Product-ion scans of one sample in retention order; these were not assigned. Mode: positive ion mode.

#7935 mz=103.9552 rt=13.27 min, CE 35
58.0648 (0.969) 62.9287 (1.000)

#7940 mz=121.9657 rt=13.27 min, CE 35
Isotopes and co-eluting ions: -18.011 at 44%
61.9132 (0.730) 62.9287 (0.938) 80.0491 (1.000)

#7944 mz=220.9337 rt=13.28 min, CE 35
55.3784 (0.252) 55.5124 (0.256) 64.8648 (0.258) 70.3671 (0.267) 90.9762 (1.000) 100.8577 (0.272) 103.3874 (0.248) 110.0794 (0.290)
111.7764 (0.258) 173.4569 (0.912) 173.4653 (0.511)

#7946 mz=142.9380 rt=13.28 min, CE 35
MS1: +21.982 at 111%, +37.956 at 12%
54.6345 (0.910) 59.6141 (0.736) 67.2698 (0.877) 70.0647 (1.000) 74.5671 (0.808) 87.8183 (0.784) 98.3248 (0.836) 102.0976 (0.879)
110.2136 (0.791) 121.0446 (0.894) 131.7044 (0.946)

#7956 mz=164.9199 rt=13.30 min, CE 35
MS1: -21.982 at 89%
56.3083 (0.718) 65.6559 (0.659) 70.1056 (0.626) 70.5472 (0.661) 75.4041 (0.668) 76.5962 (0.749) 130.7094 (0.666) 145.8357 (0.749)
158.2753 (0.663) 164.9194 (1.000)

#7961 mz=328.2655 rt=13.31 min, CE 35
75.0256 (0.487) 80.8931 (0.178) 89.0591 (0.230) 92.0250 (0.183) 93.0361 (0.638) 98.9836 (1.000) 117.0724 (0.326) 137.0384 (0.157)
168.1990 (0.204) 183.8465 (0.161) 255.7984 (0.153) 269.0269 (0.192)

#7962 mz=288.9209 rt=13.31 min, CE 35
57.0695 (0.751) 73.0284 (0.345) 90.9761 (0.719) 124.9428 (0.381) 171.1370 (1.000) 237.9077 (0.372)

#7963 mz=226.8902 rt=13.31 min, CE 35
81.9940 (0.247) 92.9736 (0.281) 100.1114 (1.000) 175.9660 (0.266)

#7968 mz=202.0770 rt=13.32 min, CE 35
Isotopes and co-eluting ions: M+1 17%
56.8094 (0.031) 69.2303 (0.027) 101.0732 (0.027) 104.4623 (0.027) 129.1662 (0.036) 155.6532 (0.028) 172.4826 (0.030) 173.4586 (0.160)
202.0768 (1.000)

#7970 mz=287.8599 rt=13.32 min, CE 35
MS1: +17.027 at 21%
67.0401 (0.799) 71.9428 (0.914) 108.1302 (1.000) 158.9009 (0.884)

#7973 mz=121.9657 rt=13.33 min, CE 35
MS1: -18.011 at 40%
59.8963 (0.690) 62.9287 (0.964) 64.0115 (0.498) 64.9298 (0.657) 80.0491 (0.927) 83.0231 (0.510) 94.0646 (1.000)

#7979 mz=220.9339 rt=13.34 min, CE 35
58.0648 (0.262) 59.0911 (0.253) 90.9762 (1.000) 91.1239 (0.278) 126.9076 (0.245) 157.1010 (0.245) 214.8714 (0.301)

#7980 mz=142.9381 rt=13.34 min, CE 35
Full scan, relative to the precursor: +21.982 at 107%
51.1386 (0.746) 51.3446 (0.792) 52.1330 (0.783) 69.9332 (0.946) 85.2360 (0.897) 97.6926 (0.897) 118.9669 (0.953) 125.3060 (0.776)
139.3815 (1.000) 140.8630 (0.836)

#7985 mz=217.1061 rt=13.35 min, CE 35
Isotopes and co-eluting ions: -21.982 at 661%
53.0845 (0.744) 136.8524 (0.752) 155.0699 (0.835) 173.0803 (0.875) 217.1042 (1.000)

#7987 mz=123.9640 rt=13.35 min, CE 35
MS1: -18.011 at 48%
50.7478 (1.000) 51.6463 (0.849) 65.2502 (0.905) 77.6320 (0.808) 82.6121 (0.861) 88.3713 (0.836) 88.7570 (0.901) 95.7670 (0.912)
98.2184 (0.836) 114.8468 (0.873)

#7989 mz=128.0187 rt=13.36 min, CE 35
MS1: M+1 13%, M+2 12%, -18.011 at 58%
94.9488 (0.958) 97.1107 (0.861) 115.8844 (0.944) 122.0301 (1.000)

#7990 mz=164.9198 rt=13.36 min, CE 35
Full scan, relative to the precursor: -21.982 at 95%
54.9039 (0.714) 91.9582 (0.902) 113.9921 (0.854) 164.9199 (1.000)

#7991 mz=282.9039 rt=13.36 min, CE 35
80.8764 (0.508) 89.0592 (1.000) 113.9737 (0.748) 120.9658 (0.666) 262.1060 (0.613)

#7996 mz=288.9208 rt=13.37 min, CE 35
57.0696 (0.534) 90.9761 (0.917) 106.1056 (0.286) 107.9766 (0.279) 164.0996 (0.291) 171.1370 (1.000) 220.9333 (0.389) 287.2256 (0.276)

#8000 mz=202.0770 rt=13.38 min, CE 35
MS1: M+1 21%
54.7321 (0.025) 70.4163 (0.031) 74.4284 (0.029) 86.5454 (0.026) 94.0092 (0.033) 140.7053 (0.027) 161.2436 (0.026) 165.7673 (0.026)
173.4599 (0.071) 202.0768 (1.000)

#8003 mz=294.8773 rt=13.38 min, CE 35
64.6466 (0.344) 82.0219 (0.310) 82.8447 (0.312) 84.9926 (0.367) 89.1951 (0.302) 113.5621 (0.382) 147.3399 (0.392) 147.3478 (0.729)
147.3559 (0.962) 147.3658 (0.518) 147.3751 (0.521) 147.3825 (0.395) 147.3992 (0.307) 164.9199 (1.000) 173.4586 (0.703) 190.2545 (0.346)

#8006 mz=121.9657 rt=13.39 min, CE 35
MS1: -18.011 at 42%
55.9922 (0.665) 64.9789 (1.000) 80.9674 (0.725) 94.0647 (0.760)

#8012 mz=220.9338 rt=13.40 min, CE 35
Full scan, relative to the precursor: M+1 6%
80.0839 (0.226) 90.9761 (1.000) 153.8819 (0.213)

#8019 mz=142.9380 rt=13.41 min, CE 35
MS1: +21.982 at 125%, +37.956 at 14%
87.8998 (0.888) 114.1444 (0.824) 118.1086 (1.000) 124.8313 (0.835)

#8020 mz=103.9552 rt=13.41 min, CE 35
58.0648 (1.000) 62.9286 (0.892) 88.0756 (0.246)

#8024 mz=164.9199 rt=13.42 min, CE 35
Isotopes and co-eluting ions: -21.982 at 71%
52.0753 (0.776) 53.0460 (0.741) 112.9291 (0.671) 146.8508 (0.632) 164.9199 (1.000)

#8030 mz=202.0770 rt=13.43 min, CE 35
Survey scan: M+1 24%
64.1968 (0.035) 77.3377 (0.041) 87.4345 (0.034) 101.3663 (0.037) 113.4931 (0.038) 118.3245 (0.036) 122.7661 (0.034) 125.1106 (0.038)
144.0582 (0.039) 173.4611 (0.172) 199.5225 (0.036) 202.0769 (1.000)

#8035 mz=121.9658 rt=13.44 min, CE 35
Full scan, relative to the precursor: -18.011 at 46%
62.9287 (0.854) 69.0658 (0.490) 74.1072 (0.510) 76.0871 (0.449) 80.0490 (0.644) 94.0646 (1.000)

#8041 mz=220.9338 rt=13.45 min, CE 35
53.6956 (0.259) 54.6525 (0.290) 55.8727 (0.259) 64.2048 (0.272) 68.4397 (0.286) 69.8371 (0.338) 87.9387 (0.335) 90.9761 (1.000)
103.4727 (0.318) 173.4568 (0.647) 173.4656 (0.627) 192.2139 (0.342)

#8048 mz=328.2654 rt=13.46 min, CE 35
75.0257 (0.304) 75.1041 (0.107) 79.9650 (0.111) 89.0594 (0.210) 91.9114 (0.100) 93.0360 (0.433) 98.9836 (1.000) 107.9985 (0.116)
117.0725 (0.209) 138.9133 (0.124) 281.8300 (0.149) 283.1736 (0.187) 284.7640 (0.103) 285.1457 (0.112) 294.3616 (0.112)

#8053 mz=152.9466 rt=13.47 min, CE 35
86.8701 (0.269) 88.9900 (0.360) 102.0214 (0.603) 107.0002 (0.841) 107.1080 (0.289) 130.0161 (1.000)

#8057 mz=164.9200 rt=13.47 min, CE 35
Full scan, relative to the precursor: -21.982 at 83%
50.0052 (0.725) 50.2537 (0.830) 51.4930 (0.702) 51.7268 (0.691) 55.6241 (0.805) 56.8320 (0.745) 66.0924 (1.000) 69.6339 (0.865)
77.1470 (0.943) 107.0967 (0.774) 136.2367 (0.737)

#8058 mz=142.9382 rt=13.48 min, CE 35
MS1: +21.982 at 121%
61.5403 (0.806) 71.7971 (0.838) 71.8478 (0.902) 122.5890 (0.792) 123.4149 (0.915) 136.4725 (1.000)

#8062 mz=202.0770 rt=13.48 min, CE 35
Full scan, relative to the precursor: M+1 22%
53.9105 (0.031) 64.9251 (0.032) 152.1716 (0.027) 202.0767 (1.000)

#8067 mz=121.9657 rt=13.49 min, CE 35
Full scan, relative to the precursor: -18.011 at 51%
73.9177 (0.506) 80.0491 (0.551) 93.0568 (1.000) 94.0646 (0.568) 117.9596 (0.423)

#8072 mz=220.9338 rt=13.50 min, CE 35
53.0103 (0.301) 90.9762 (1.000) 95.0655 (0.285) 144.8277 (0.312)

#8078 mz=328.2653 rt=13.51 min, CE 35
73.9081 (0.157) 75.0257 (0.393) 89.0365 (0.143) 89.0591 (0.248) 93.0361 (0.660) 98.9836 (1.000) 116.8561 (0.164) 117.0725 (0.196)
134.0750 (0.141) 228.8204 (0.159) 307.7827 (0.162) 320.2191 (0.150)

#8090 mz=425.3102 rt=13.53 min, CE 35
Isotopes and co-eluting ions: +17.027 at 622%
73.0231 (0.543) 81.9123 (0.529) 232.7888 (0.543) 278.2727 (0.605) 311.8863 (0.666) 356.8482 (1.000)

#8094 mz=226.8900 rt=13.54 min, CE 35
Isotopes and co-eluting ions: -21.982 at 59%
90.9763 (0.340) 93.0695 (0.350) 94.0388 (0.289) 100.1116 (1.000) 140.1048 (0.341) 170.8885 (0.302) 218.0527 (0.280)

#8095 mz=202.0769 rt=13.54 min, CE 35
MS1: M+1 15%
62.9298 (0.028) 97.0466 (0.034) 102.0906 (0.030) 202.0768 (1.000)

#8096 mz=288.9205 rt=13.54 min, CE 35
57.0695 (0.732) 90.9762 (1.000) 171.1370 (0.512) 237.9070 (0.287)

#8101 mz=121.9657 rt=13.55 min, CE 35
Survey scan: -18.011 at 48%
53.9759 (0.436) 93.0569 (1.000) 94.0647 (0.881) 98.0338 (0.480)

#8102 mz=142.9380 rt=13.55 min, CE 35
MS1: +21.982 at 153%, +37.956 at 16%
54.9326 (1.000) 95.9924 (0.987) 108.0394 (0.853) 115.0315 (0.961)

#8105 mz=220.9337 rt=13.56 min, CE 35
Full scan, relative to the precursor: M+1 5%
53.6083 (0.140) 62.1178 (0.154) 62.7905 (0.138) 78.1578 (0.158) 89.5980 (0.146) 90.9762 (1.000) 92.1789 (0.149) 140.8084 (0.149)
164.7416 (0.183) 173.4554 (0.327) 173.4640 (0.411)

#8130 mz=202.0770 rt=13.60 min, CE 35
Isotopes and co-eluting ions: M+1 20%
54.7027 (0.033) 73.6363 (0.032) 78.0837 (0.031) 87.6427 (0.028) 106.0231 (0.030) 128.4760 (0.029) 138.4331 (0.026) 147.3281 (0.029)
147.3382 (0.035) 147.3459 (0.039) 147.3553 (0.060) 147.3642 (0.064) 147.3732 (0.031) 173.4575 (0.059) 173.4649 (0.043) 202.0767 (1.000)

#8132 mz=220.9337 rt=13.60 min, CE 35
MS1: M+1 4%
61.2327 (0.095) 65.8994 (0.113) 69.6634 (0.097) 70.5208 (0.096) 75.4896 (0.104) 81.2867 (0.115) 87.7418 (0.112) 87.7458 (0.101)
90.9762 (0.543) 128.5881 (0.111) 173.4609 (1.000)

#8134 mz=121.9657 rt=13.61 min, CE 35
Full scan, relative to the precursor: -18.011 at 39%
62.9286 (0.659) 75.9296 (0.565) 94.0647 (1.000)

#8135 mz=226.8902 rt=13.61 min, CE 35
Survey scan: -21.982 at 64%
55.0539 (0.321) 76.1049 (0.307) 78.0435 (0.386) 100.1115 (1.000) 125.0705 (0.341) 133.8390 (0.367) 137.9843 (0.327) 161.1707 (0.312)
163.8240 (0.297) 189.8293 (0.341)

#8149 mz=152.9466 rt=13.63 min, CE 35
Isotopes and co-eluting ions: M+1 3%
61.0684 (0.499) 69.9470 (0.380) 95.1057 (0.401) 107.0004 (0.723) 107.0600 (0.505) 130.0162 (1.000)

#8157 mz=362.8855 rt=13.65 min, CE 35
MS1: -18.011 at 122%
84.1033 (0.848) 88.9219 (0.804) 105.8487 (0.832) 215.0267 (0.870) 238.1717 (0.763) 244.1232 (0.822) 253.1878 (0.876) 257.1594 (1.000)
319.8569 (0.899) 326.7914 (0.793)

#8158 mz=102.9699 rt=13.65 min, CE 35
56.9644 (0.179) 65.5606 (0.114) 86.0595 (1.000) 86.6316 (0.138) 101.1113 (0.139)

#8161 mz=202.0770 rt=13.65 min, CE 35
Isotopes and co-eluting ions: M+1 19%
55.3745 (0.027) 64.1020 (0.028) 64.5553 (0.029) 65.4294 (0.028) 67.7889 (0.030) 71.7952 (0.028) 72.2939 (0.028) 83.6080 (0.034)
84.6097 (0.032) 85.0645 (0.031) 90.1542 (0.028) 153.5095 (0.030) 173.4591 (0.146) 202.0768 (1.000)

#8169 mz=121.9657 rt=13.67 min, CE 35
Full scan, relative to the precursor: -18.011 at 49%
62.9290 (0.662) 70.9268 (0.593) 80.0491 (1.000) 84.0576 (0.558) 90.0084 (0.598) 93.0569 (0.986) 105.0693 (0.891)

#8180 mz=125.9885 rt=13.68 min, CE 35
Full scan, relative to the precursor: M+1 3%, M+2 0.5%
56.9644 (0.603) 84.9592 (1.000) 102.9697 (0.157) 120.9802 (0.032) 125.9856 (0.034)

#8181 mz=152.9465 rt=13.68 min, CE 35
76.9961 (0.528) 82.8912 (0.441) 88.9897 (0.490) 102.0213 (0.773) 107.0002 (0.745) 108.0438 (0.843) 126.0543 (0.542) 130.0161 (1.000)

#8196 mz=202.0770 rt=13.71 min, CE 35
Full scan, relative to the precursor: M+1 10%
73.0775 (0.030) 95.0485 (0.030) 125.9752 (0.031) 202.0769 (1.000)

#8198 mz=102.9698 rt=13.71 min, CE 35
56.9645 (0.250) 58.6379 (0.114) 64.2401 (0.123) 64.2666 (0.101) 65.1293 (0.127) 82.1415 (0.114) 86.0596 (1.000)

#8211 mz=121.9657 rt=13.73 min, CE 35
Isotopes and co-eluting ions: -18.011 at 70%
52.9450 (0.559) 67.0971 (0.565) 86.0322 (0.585) 93.0567 (1.000) 94.0647 (0.667)

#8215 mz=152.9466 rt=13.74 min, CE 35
50.9001 (0.462) 79.9374 (0.463) 102.0213 (0.984) 107.0003 (0.861) 108.0439 (1.000) 124.9926 (0.457) 130.0161 (0.987)

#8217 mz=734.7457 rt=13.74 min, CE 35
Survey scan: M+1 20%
101.8728 (0.130) 118.8894 (0.167) 122.0241 (0.141) 182.8768 (0.199) 214.9166 (0.542) 232.9272 (1.000) 256.1838 (0.263) 344.8753 (0.488)
362.8847 (0.460) 382.2174 (0.236) 474.8321 (0.859) 604.7874 (0.738)

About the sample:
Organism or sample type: Homo sapiens
MS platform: Obitrap ID-X Tribrid
Study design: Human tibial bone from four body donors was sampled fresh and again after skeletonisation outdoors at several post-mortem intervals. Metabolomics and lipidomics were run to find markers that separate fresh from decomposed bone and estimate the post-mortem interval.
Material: tibial bone
Clinical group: deceased body donor
Decomposition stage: Fresh
Method: HILIC, positive ESI, metabolomics
Time: 2-10 days (fresh, pre-placement)
Dataset: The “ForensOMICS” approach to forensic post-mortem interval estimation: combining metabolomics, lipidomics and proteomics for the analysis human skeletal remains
